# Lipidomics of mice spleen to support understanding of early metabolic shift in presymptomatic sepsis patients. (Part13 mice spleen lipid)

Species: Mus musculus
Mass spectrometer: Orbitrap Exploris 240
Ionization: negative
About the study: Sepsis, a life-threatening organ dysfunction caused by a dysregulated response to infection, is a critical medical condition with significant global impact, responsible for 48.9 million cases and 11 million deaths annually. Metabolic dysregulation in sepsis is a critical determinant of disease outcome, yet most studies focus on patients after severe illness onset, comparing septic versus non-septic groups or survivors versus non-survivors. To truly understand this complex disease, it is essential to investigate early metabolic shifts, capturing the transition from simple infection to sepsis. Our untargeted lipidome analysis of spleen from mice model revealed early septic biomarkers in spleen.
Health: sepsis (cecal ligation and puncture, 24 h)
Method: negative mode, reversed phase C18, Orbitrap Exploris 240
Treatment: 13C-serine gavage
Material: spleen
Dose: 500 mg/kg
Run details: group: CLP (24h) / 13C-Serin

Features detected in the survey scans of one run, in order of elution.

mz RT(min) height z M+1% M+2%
1054.096 8.02 2.9e5 - - -
1055.155 8.02 2.9e5 - - -
1053.096 8.02 2.5e5 - - -
1067.067 8.02 2.5e5 - - -
1034.158 8.02 2.4e5 1 87 74
953.359 8.02 2.1e5 - - -
372.901 8.02 2.0e5 - - -
967.103 8.02 1.9e5 - - -
1064.128 8.02 1.8e5 - - -
1118.137 8.02 1.5e5 - - -
1085.131 8.02 1.4e5 - - -
227.493 8.02 1.3e5 - - -
320.886 8.02 1.0e5 - - -
304.914 8.03 7.9e5 - - -
579.070 8.03 4.4e5 1 55 -
1094.101 8.03 2.7e5 - - -
288.936 8.03 2.6e5 - - -
299.044 8.03 2.6e5 - - -
995.124 8.03 2.2e5 1 96 -
954.129 8.03 1.8e5 - - -
1075.106 8.03 1.6e5 - - -
248.900 8.03 1.4e5 - - -
434.872 8.03 1.3e5 - - -
570.846 8.03 1.2e5 - - -
224.027 8.04 7.4e5 1 13 -
995.199 8.04 4.2e5 1 55 44
976.232 8.04 3.1e5 - - -
1071.179 8.04 3.0e5 1 103 92
997.123 8.04 2.8e5 - - -
203.074 8.04 2.2e5 - - -
1089.183 8.04 2.2e5 1 81 -
867.185 8.04 2.1e5 1 63 -
985.213 8.04 1.8e5 1 83 78
201.071 8.04 1.7e5 - - -
1110.107 8.04 1.6e5 1 84 -
1080.113 8.04 1.4e5 1 71 -
1041.051 8.04 1.1e5 - - -
1090.105 8.06 5.7e5 - - -
507.121 8.06 4.8e5 1 46 39
741.159 8.06 4.3e5 1 50 -
298.047 8.06 3.0e5 - - -
1100.132 8.06 2.9e5 - - -
982.226 8.06 1.9e5 - - -
310.931 8.06 1.9e5 - - -
999.120 8.06 1.3e5 - - -
203.087 8.07 6.5e5 - - -
1092.104 8.07 6.0e5 1 64 -
225.025 8.07 5.1e5 - - -
669.119 8.07 3.8e5 1 57 39
1029.098 8.07 2.4e5 - - -
1102.132 8.07 2.2e5 1 98 61
502.859 8.07 1.5e5 - - -
294.885 8.07 1.3e5 - - -
1132.149 8.07 1.2e5 1 94 -
1038.206 8.07 1.2e5 1 85 -
365.884 8.07 1.0e5 - - -
833.514 8.08 4.8e5 1 31 -
1063.227 8.08 3.2e5 1 84 92
729.177 8.08 2.2e5 - - -
993.201 8.08 2.2e5 - - -
1048.158 8.08 1.8e5 - - -
581.069 8.08 1.7e5 - - -
1076.106 8.08 1.3e5 - - -
887.565 8.09 6.0e5 1 53 -
900.497 8.09 2.4e5 1 72 -
1095.099 8.09 1.7e5 1 61 -
1063.125 8.09 1.5e5 - - -
862.489 8.09 1.4e5 - - -
1108.109 8.09 1.3e5 - - -
1084.130 8.09 1.3e5 - - -
378.918 8.09 1.2e5 - - -
962.467 8.10 3.5e5 - - -
1101.132 8.10 2.8e5 - - -
966.102 8.10 2.2e5 - - -
976.131 8.10 2.0e5 - - -
1065.126 8.10 1.7e5 - - -
969.095 8.10 1.6e5 - - -
1054.157 8.11 5.6e5 - - -
1039.129 8.11 2.1e5 - - -
1024.438 8.11 1.3e5 - - -
1030.455 8.11 1.2e5 - - -
1119.138 8.11 1.2e5 - - -
909.446 8.11 1.0e5 1 82 -
894.481 8.12 5.8e5 1 42 -
794.141 8.12 1.4e5 - - -
1078.109 8.12 1.2e5 - - -
832.510 8.13 8.3e5 - - -
203.082 8.13 3.2e5 - - -
963.473 8.13 2.2e5 - - -
822.481 8.13 1.9e5 - - -
933.579 8.13 1.8e5 - - -
839.185 8.13 1.7e5 - - -
672.100 8.13 1.6e5 - - -
840.576 8.13 1.4e5 - - -
736.549 8.13 1.2e5 - - -
824.480 8.13 1.2e5 - - -
911.571 8.13 1.0e5 - - -
899.183 8.14 7.9e5 - - -
796.598 8.14 4.6e5 - - -
927.562 8.14 3.2e5 2 81 -
787.575 8.14 2.5e5 - - -
671.099 8.14 2.1e5 - - -
977.131 8.14 1.6e5 - - -
848.487 8.14 1.1e5 - - -
814.593 8.14 9.9e4 - - -
865.591 8.15 5.2e5 1 58 18
653.087 8.15 3.7e5 1 43 44
918.205 8.15 1.8e5 1 68 -
920.081 8.15 1.5e5 - - -
812.128 8.15 1.0e5 - - -
854.591 8.16 6.7e5 - - -
749.133 8.16 6.2e5 1 27 -
930.112 8.16 2.8e5 1 79 -
744.226 8.16 2.2e5 - - -
970.085 8.16 1.9e5 - - -
849.563 8.16 1.2e5 - - -
892.172 8.18 4.8e5 - - -
793.140 8.18 4.8e5 - - -
900.181 8.18 4.5e5 1 53 -
859.185 8.18 3.4e5 1 81 88
960.050 8.18 3.0e5 1 72 71
782.494 8.18 2.5e5 1 46 -
982.088 8.18 2.4e5 1 53 57
958.059 8.18 2.2e5 - - -
968.092 8.18 2.1e5 - - -
921.083 8.18 1.5e5 - - -
788.576 8.18 1.1e5 - - -
294.885 8.18 1.1e5 - - -
994.174 8.18 1.0e5 - - -
862.596 8.19 6.1e5 1 57 16
830.582 8.19 3.6e5 1 23 -
838.186 8.19 3.6e5 - - -
908.149 8.19 2.3e5 - - -
995.548 8.19 1.7e5 - - -
811.127 8.19 1.5e5 - - -
803.197 8.19 1.1e5 - - -
810.522 8.19 9.7e4 - - -
743.207 8.20 2.0e5 - - -
434.871 8.20 1.1e5 - - -
953.126 8.20 1.0e5 - - -
896.562 8.21 2.4e5 1 45 -
959.059 8.21 2.1e5 - - -
993.169 8.21 1.3e5 - - -
958.533 8.21 1.2e5 1 49 -
912.454 8.21 1.0e5 - - -
855.596 8.22 3.5e5 1 25 -
879.194 8.23 3.3e5 1 83 79
521.082 8.24 7.7e5 1 48 34
790.536 8.25 6.7e5 1 62 15
758.191 8.25 1.3e5 - - -
596.101 8.25 1.3e5 - - -
201.802 8.25 9.8e4 - - -
1086.130 8.26 1.4e5 - - -
902.113 8.27 3.9e5 1 65 49
944.457 8.27 3.4e5 1 54 22
1087.128 8.27 1.6e5 1 71 -
445.084 8.27 1.5e5 1 37 -
759.189 8.27 1.4e5 1 42 -
866.456 8.27 1.1e5 - - -
950.475 8.27 1.1e5 - - -
829.193 8.27 9.7e4 1 83 -
876.470 8.29 6.1e5 1 55 17
793.169 8.29 3.3e5 1 71 95
820.187 8.29 2.4e5 1 71 75
595.099 8.29 2.2e5 - - -
636.278 8.29 1.9e5 1 35 -
757.190 8.29 1.8e5 - - -
844.474 8.29 1.8e5 - - -
831.484 8.29 1.3e5 - - -
491.359 8.29 1.1e5 - - -
597.099 8.29 1.0e5 - - -
892.085 8.30 4.0e5 1 84 88
882.487 8.30 2.6e5 1 59 16
937.181 8.30 2.2e5 1 86 84
804.470 8.30 1.8e5 1 49 -
1012.445 8.30 1.5e5 1 53 -
1074.416 8.30 1.2e5 - - -
607.328 8.30 1.1e5 - - -
830.474 8.30 1.1e5 - - -
884.053 8.30 1.1e5 - - -
1006.428 8.31 1.4e5 - - -
568.495 8.33 1.3e5 1 40 -
893.161 8.34 4.6e5 1 90 79
1007.149 8.35 1.8e5 1 73 56
929.132 8.35 1.3e5 1 82 109
899.564 8.36 1.1e5 - - -
992.072 8.37 1.4e5 1 84 71
221.889 8.37 1.3e5 - - -
220.814 8.37 1.1e5 - - -
727.108 8.40 9.9e4 1 60 51
817.157 8.42 1.6e5 - - -
776.522 8.43 2.2e5 1 49 17
819.156 8.43 1.1e5 1 44 24
255.822 8.44 2.3e5 - - -
870.484 8.44 9.8e4 - - -
836.541 8.45 3.1e5 1 55 20
840.574 8.45 2.7e5 1 52 20
808.510 8.46 1.6e5 1 46 -
953.122 8.50 1.6e5 - - -
954.123 8.50 1.6e5 - - -
257.819 8.51 2.4e5 - - -
205.840 8.52 4.8e5 - - -
1107.980 8.52 1.8e5 1 72 66
1097.086 8.52 1.6e5 1 90 88
955.120 8.52 1.6e5 1 50 28
1105.982 8.52 1.4e5 1 78 -
762.565 8.52 1.4e5 - - -
1116.011 8.52 1.1e5 1 92 106
840.515 8.53 2.2e5 1 56 21
902.484 8.54 1.5e5 - - -
219.892 8.55 1.3e5 - - -
297.869 8.59 1.0e5 - - -
303.939 8.61 1.3e5 - - -
378.918 8.63 1.1e5 - - -
722.513 8.64 1.5e5 1 49 -
207.837 8.65 4.7e5 - - -
880.566 8.65 1.5e5 1 65 19
218.817 8.65 1.0e5 - - -
209.834 8.66 1.7e5 - - -
745.138 8.67 1.3e5 1 47 23
748.528 8.69 6.2e5 1 43 14
1026.071 8.70 1.2e5 1 83 109
947.181 8.72 1.9e5 - - -
948.182 8.72 1.8e5 1 78 -
1007.145 8.72 1.1e5 1 101 90
744.139 8.73 1.6e5 - - -
709.552 8.78 2.1e5 1 43 12
869.165 8.78 1.0e5 1 79 97
816.576 8.81 2.0e5 1 49 16
263.889 8.81 1.6e5 - - -
764.523 8.82 5.4e5 1 52 -
913.581 8.82 4.4e5 1 63 21
968.554 8.82 1.2e5 1 55 -
906.584 8.85 2.2e5 1 58 18
740.523 8.87 4.1e5 1 51 16
223.840 8.88 1.1e5 - - -
221.842 8.89 5.6e5 - - -
798.544 8.89 1.6e5 1 68 -
219.845 8.91 8.5e5 - - -
893.154 8.92 2.3e5 1 77 82
930.622 8.92 1.0e5 2 85 -
504.135 8.93 2.5e5 1 28 21
503.140 8.93 1.1e5 - - -
1050.416 8.94 1.5e5 1 46 29
836.494 8.94 1.5e5 - - -
803.105 8.94 1.2e5 1 66 66
904.483 8.94 9.7e4 1 57 -
820.479 8.95 2.2e5 1 51 19
1132.134 8.95 1.5e5 1 87 62
989.448 8.95 1.3e5 - - -
1131.133 8.95 1.3e5 - - -
920.457 8.96 5.2e5 1 48 15
858.487 8.96 4.2e5 1 45 16
1446.034 8.96 2.7e5 1 83 43
492.109 8.96 2.5e5 - - -
494.106 8.96 2.5e5 - - -
421.226 8.96 2.2e5 1 25 -
491.359 8.96 2.2e5 1 39 -
982.428 8.96 2.1e5 1 47 -
1013.089 8.96 1.9e5 1 85 83
884.488 8.96 1.8e5 1 53 -
874.462 8.96 1.2e5 1 57 -
910.433 8.96 1.1e5 1 66 -
926.475 8.96 1.1e5 1 72 -
502.138 8.97 3.6e5 - - -
780.471 8.97 2.5e5 1 51 38
807.485 8.97 1.6e5 1 43 -
981.427 8.97 1.3e5 - - -
868.442 8.97 1.3e5 1 68 -
988.443 8.98 1.9e5 - - -
806.474 8.98 1.7e5 - - -
922.578 8.98 1.4e5 1 58 -
995.078 8.98 1.4e5 - - -
842.456 9.00 1.5e5 - - -
843.584 9.00 1.4e5 - - -
864.613 9.00 1.0e5 1 55 -
265.148 9.00 1.0e5 - - -
308.908 9.01 1.5e5 - - -
867.436 9.01 1.3e5 - - -
231.871 9.01 1.0e5 - - -
512.166 9.02 2.2e5 1 37 -
1024.199 9.02 2.1e5 - - -
1006.123 9.03 4.0e5 1 91 64
998.087 9.03 1.4e5 1 57 42
788.581 9.04 6.7e5 1 45 14
945.182 9.04 4.2e5 1 67 46
668.141 9.04 1.1e5 - - -
493.242 9.05 5.6e5 - - -
1021.200 9.05 5.3e5 1 81 78
943.184 9.05 3.7e5 1 92 -
970.203 9.05 3.0e5 1 82 74
461.116 9.05 2.1e5 1 39 24
911.205 9.05 1.9e5 1 42 -
946.578 9.05 1.6e5 1 55 -
977.171 9.05 1.5e5 1 82 74
996.090 9.05 1.4e5 - - -
863.163 9.06 1.2e5 1 87 55
1456.075 9.06 1.1e5 - - -
256.955 9.07 7.8e5 - - -
1025.158 9.07 6.4e5 1 92 97
752.523 9.07 4.8e5 - - -
890.198 9.07 1.9e5 1 72 40
889.196 9.07 1.9e5 - - -
667.140 9.07 1.7e5 - - -
878.486 9.08 2.2e5 - - -
1034.467 9.08 1.1e5 - - -
954.231 9.08 9.8e4 - - -
202.079 9.09 7.2e5 - - -
790.539 9.09 4.4e5 1 59 -
203.087 9.09 2.5e5 - - -
981.116 9.09 1.5e5 1 83 85
1073.165 9.09 1.2e5 1 72 -
1457.078 9.09 1.1e5 - - -
993.491 9.09 1.0e5 - - -
753.527 9.11 2.3e5 - - -
930.504 9.11 1.7e5 - - -
751.537 9.11 1.5e5 - - -
802.127 9.11 1.4e5 1 74 41
1039.481 9.11 1.4e5 - - -
946.474 9.11 1.3e5 - - -
203.074 9.11 9.9e4 - - -
352.853 9.12 3.1e5 - - -
969.486 9.12 2.4e5 - - -
983.536 9.12 2.2e5 1 48 -
951.233 9.12 1.9e5 1 89 85
205.988 9.12 1.9e5 - - -
879.489 9.12 1.6e5 - - -
767.542 9.12 1.4e5 - - -
926.494 9.12 1.2e5 - - -
965.493 9.12 1.1e5 - - -
522.195 9.12 1.1e5 - - -
898.493 9.13 1.8e5 1 50 48
801.127 9.13 1.7e5 - - -
239.903 9.13 1.6e5 - - -
241.946 9.13 1.4e5 - - -
904.506 9.13 1.1e5 - - -
779.656 9.13 1.1e5 - - -
953.122 9.14 4.9e5 1 88 81
795.550 9.14 3.4e5 - - -
1038.477 9.14 2.5e5 - - -
1071.168 9.14 1.5e5 1 92 -
924.492 9.14 1.1e5 - - -
768.531 9.15 8.2e5 1 46 37
221.025 9.15 7.7e5 - - -
976.505 9.15 6.0e5 1 50 17
914.534 9.15 5.2e5 1 50 16
830.522 9.15 4.1e5 1 40 16
766.539 9.15 3.1e5 - - -
836.518 9.15 3.0e5 1 50 37
1044.492 9.15 2.2e5 1 47 21
992.479 9.15 1.6e5 - - -
203.082 9.15 1.0e5 - - -
816.515 9.16 3.6e5 1 56 21
862.520 9.16 2.9e5 1 63 -
892.540 9.16 2.1e5 1 78 -
1482.092 9.16 2.0e5 1 100 42
1037.474 9.16 1.4e5 - - -
982.522 9.16 1.4e5 - - -
914.475 9.16 1.2e5 1 56 -
848.553 9.17 3.3e5 1 25 -
966.479 9.17 1.5e5 1 63 47
970.492 9.17 1.2e5 1 32 -
718.538 9.18 9.7e4 1 43 -
1106.463 9.19 1.5e5 - - -
760.528 9.19 1.1e5 1 36 -
860.542 9.20 1.1e5 - - -
814.596 9.21 3.6e5 - - -
881.608 9.23 1.8e5 - - -
271.921 9.23 1.4e5 - - -
815.599 9.25 1.8e5 1 31 -
494.106 9.27 1.6e5 - - -
341.049 9.28 2.8e5 - - -
229.874 9.32 2.4e5 - - -
774.544 9.36 4.5e5 1 47 -
299.002 9.36 4.2e5 - - -
346.018 9.37 2.4e5 - - -
271.007 9.39 1.0e5 - - -
252.997 9.40 1.8e5 - - -
822.569 9.40 1.1e5 - - -
936.539 9.41 1.6e5 - - -
1071.511 9.41 1.5e5 - - -
992.492 9.41 1.2e5 - - -
808.588 9.41 1.2e5 - - -
797.549 9.41 1.0e5 1 46 -
698.513 9.42 7.0e5 1 51 -
724.528 9.42 4.6e5 1 47 13
204.974 9.42 1.8e5 - - -
1132.479 9.42 1.4e5 - - -
863.536 9.42 1.2e5 - - -
864.532 9.42 1.1e5 - - -
794.547 9.43 5.6e5 - - -
1002.520 9.43 5.0e5 1 61 -
940.549 9.44 4.3e5 1 51 19
796.547 9.44 2.5e5 - - -
821.565 9.44 2.3e5 - - -
1064.491 9.44 2.3e5 1 46 26
918.555 9.44 1.7e5 1 62 38
924.508 9.44 1.7e5 1 62 -
1085.128 9.46 5.5e5 1 90 92
856.537 9.46 3.1e5 1 41 16
